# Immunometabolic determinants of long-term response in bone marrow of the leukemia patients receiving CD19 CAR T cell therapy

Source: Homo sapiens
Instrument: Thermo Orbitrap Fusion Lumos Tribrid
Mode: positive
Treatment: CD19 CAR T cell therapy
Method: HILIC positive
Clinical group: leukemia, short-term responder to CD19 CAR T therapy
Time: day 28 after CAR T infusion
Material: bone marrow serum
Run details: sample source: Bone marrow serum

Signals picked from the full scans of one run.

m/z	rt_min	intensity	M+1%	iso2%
109.065	3.69	1.9e5	-	-
88.051	3.69	1.7e5	-	-
488.983	3.70	5.4e5	-	-
430.065	3.70	4.3e5	-	-
478.329	3.70	2.7e5	-	-
191.143	3.70	1.8e5	-	-
210.993	3.71	2.1e6	-	-
253.105	3.71	5.0e5	-	-
675.543	3.71	3.2e5	-	-
289.257	3.71	3.2e5	-	-
355.263	3.71	2.8e5	-	-
177.091	3.71	2.7e5	-	-
120.081	3.71	2.5e5	-	-
267.084	3.71	2.4e5	-	-
172.133	3.71	2.2e5	-	-
234.149	3.71	2.2e5	-	-
101.060	3.71	1.9e5	-	-
384.080	3.72	2.1e6	-	-
83.060	3.72	2.1e6	-	-
125.071	3.72	1.1e6	-	-
219.057	3.72	4.4e5	-	-
213.113	3.72	1.9e5	-	-
104.992	3.72	3.6e5	-	-
276.196	3.72	2.1e5	-	-
197.128	3.72	1.7e5	-	-
247.088	3.73	2.1e5	-	-
84.081	3.73	1.9e5	-	-
158.964	3.74	1.8e5	-	-
113.046	3.75	3.0e5	-	-
246.207	3.75	2.8e5	-	-
386.075	3.75	2.0e5	-	-
114.091	3.76	1.2e6	-	-
194.118	3.76	8.6e5	-	-
462.203	3.76	2.4e5	-	-
543.327	3.76	1.8e5	-	-
280.137	3.77	5.0e5	-	-
86.060	3.78	1.1e6	-	-
228.020	3.78	4.1e5	-	-
742.537	3.78	2.6e5	-	-
221.137	3.78	1.7e5	-	-
250.144	3.80	2.3e5	-	-
128.082	3.80	2.2e5	-	-
292.118	3.81	2.5e5	-	-
385.083	3.82	3.8e5	-	-
268.999	3.82	3.3e5	-	-
277.155	3.82	1.8e5	-	-
429.072	3.83	8.4e5	-	-
99.055	3.83	5.5e5	-	-
210.160	3.83	1.8e5	-	-
579.257	3.83	1.7e5	-	-
346.067	3.83	1.7e5	-	-
125.071	3.84	1.1e6	-	-
253.021	3.84	4.3e5	-	-
716.522	3.84	3.4e5	-	-
496.305	3.84	2.5e5	-	-
224.176	3.84	2.1e5	-	-
485.258	3.84	2.0e5	-	-
257.113	3.85	1.3e6	15	-
496.297	3.85	3.0e5	-	-
169.097	3.85	2.3e5	-	-
115.069	3.86	1.5e6	-	-
97.076	3.86	7.2e5	-	-
121.065	3.86	3.6e5	-	-
664.457	3.86	2.6e5	-	-
207.124	3.86	2.2e5	-	-
150.099	3.86	2.0e5	-	-
336.311	3.86	1.7e5	-	-
578.254	3.87	4.3e5	-	-
271.014	3.87	3.0e5	-	-
482.360	3.87	2.4e5	-	-
208.999	3.87	2.0e5	-	-
468.389	3.87	1.9e5	-	-
717.525	3.87	1.7e5	-	-
496.382	3.88	3.0e5	-	-
302.306	3.89	2.4e5	-	-
86.060	3.90	1.3e6	-	-
115.063	3.90	8.0e5	-	-
264.143	3.90	4.3e5	-	-
177.139	3.90	3.2e5	-	-
384.259	3.90	2.2e5	-	-
534.258	3.90	1.7e5	-	-
490.280	3.91	4.8e5	-	-
158.118	3.91	1.8e5	-	-
136.048	3.93	8.9e5	-	-
114.058	3.93	2.7e5	-	-
225.135	3.93	2.0e5	-	-
191.154	3.93	1.9e5	-	-
178.288	3.94	7.8e5	-	-
315.134	3.96	2.0e5	-	-
391.198	3.96	1.8e5	-	-
140.002	3.96	1.7e5	-	-
483.327	3.96	1.7e5	-	-
499.385	3.97	3.5e5	-	-
481.348	3.98	1.9e5	-	-
114.061	3.99	1.9e6	-	-
136.048	4.00	2.0e6	-	-
153.041	4.01	2.5e5	-	-
114.061	4.03	2.1e6	-	-
178.291	4.03	5.8e5	-	-
89.060	4.03	1.7e5	-	-
118.123	4.05	2.1e5	-	-
97.076	4.06	7.3e5	-	-
213.991	4.06	5.4e5	-	-
114.056	4.06	4.4e5	-	-
196.144	4.06	2.5e5	-	-
181.053	4.07	4.7e5	-	-
86.060	4.09	1.3e6	-	-
283.026	4.09	5.2e5	-	-
217.014	4.09	2.4e5	-	-
300.052	4.09	1.7e5	-	-
128.082	4.09	2.1e5	-	-
191.154	4.10	2.3e5	-	-
198.149	4.12	1.8e5	-	-
113.035	4.12	1.7e5	-	-
83.060	4.13	1.9e6	-	-
178.288	4.13	1.1e6	-	-
115.072	4.13	8.1e5	-	-
229.131	4.13	2.9e5	-	-
115.074	4.13	1.9e5	-	-
109.076	4.15	2.0e5	-	-
114.049	4.16	3.3e5	-	-
172.119	4.16	2.4e5	-	-
481.349	4.16	1.9e5	-	-
228.122	4.17	1.1e6	-	-
327.050	4.17	8.0e5	-	-
115.386	4.18	2.4e5	-	-
130.061	4.18	2.3e5	-	-
308.280	4.18	2.1e5	-	-
86.060	4.19	1.1e6	-	-
86.071	4.22	5.4e5	-	-
396.084	4.25	3.1e5	-	-
98.984	4.25	1.8e5	-	-
249.107	4.26	6.8e5	-	-
784.585	4.26	2.3e5	-	-
349.032	4.26	1.8e5	-	-
116.070	4.27	1.4e6	-	-
114.075	4.27	1.3e6	-	-
86.060	4.27	1.0e6	-	-
289.047	4.27	6.7e5	-	-
116.073	4.27	5.0e5	-	-
72.044	4.27	1.9e5	-	-
232.998	4.27	1.8e5	-	-
635.414	4.28	2.7e5	-	-
633.398	4.28	2.2e5	-	-
235.973	4.29	4.0e5	-	-
637.430	4.29	3.6e5	-	-
609.398	4.30	9.3e5	41	-
291.045	4.30	3.5e5	-	-
112.769	4.30	3.0e5	-	-
115.386	4.30	2.9e5	-	-
482.405	4.30	2.0e5	-	-
251.102	4.30	1.8e5	-	-
709.323	4.31	2.6e5	-	-
138.052	4.31	1.7e5	-	-
114.057	4.32	9.0e5	-	-
172.119	4.32	3.1e5	-	-
178.290	4.33	1.2e6	-	-
225.135	4.33	1.8e5	-	-
130.061	4.33	1.7e5	-	-
83.060	4.35	1.8e6	-	-
124.087	4.35	1.7e6	-	-
111.055	4.35	1.1e6	-	-
137.054	4.35	8.6e5	-	-
399.162	4.35	2.0e5	-	-
203.183	4.37	8.8e5	-	-
97.076	4.37	6.7e5	-	-
108.056	4.37	6.4e5	-	-
338.342	4.38	2.0e5	-	-
129.066	4.39	1.1e6	-	-
178.287	4.39	8.0e5	-	-
264.175	4.39	2.8e5	-	-
424.364	4.40	2.1e5	-	-
150.112	4.40	2.0e5	-	-
550.629	4.40	1.7e5	-	-
111.055	4.41	2.0e6	-	-
97.076	4.41	8.2e5	-	-
301.090	4.41	1.9e5	-	-
137.052	4.42	2.0e6	-	-
125.071	4.42	1.4e6	-	-
137.053	4.42	1.3e6	-	-
154.061	4.42	7.9e5	-	-
112.051	4.42	7.6e5	-	-
110.035	4.42	4.9e5	-	-
137.057	4.42	3.9e5	-	-
232.998	4.42	2.4e5	-	-
239.994	4.42	1.8e5	-	-
160.031	4.42	1.7e5	-	-
302.197	4.42	1.7e5	-	-
94.040	4.42	1.7e5	-	-
154.072	4.43	3.9e5	-	-
295.067	4.43	1.9e5	-	-
142.086	4.44	8.7e5	-	-
286.104	4.44	4.7e5	21	-
97.065	4.44	2.8e5	-	-
482.405	4.44	2.1e5	-	-
268.104	4.44	2.0e5	-	-
111.055	4.45	2.0e6	-	-
116.107	4.45	7.4e5	-	-
119.035	4.45	3.6e5	-	-
218.154	4.46	2.3e5	-	-
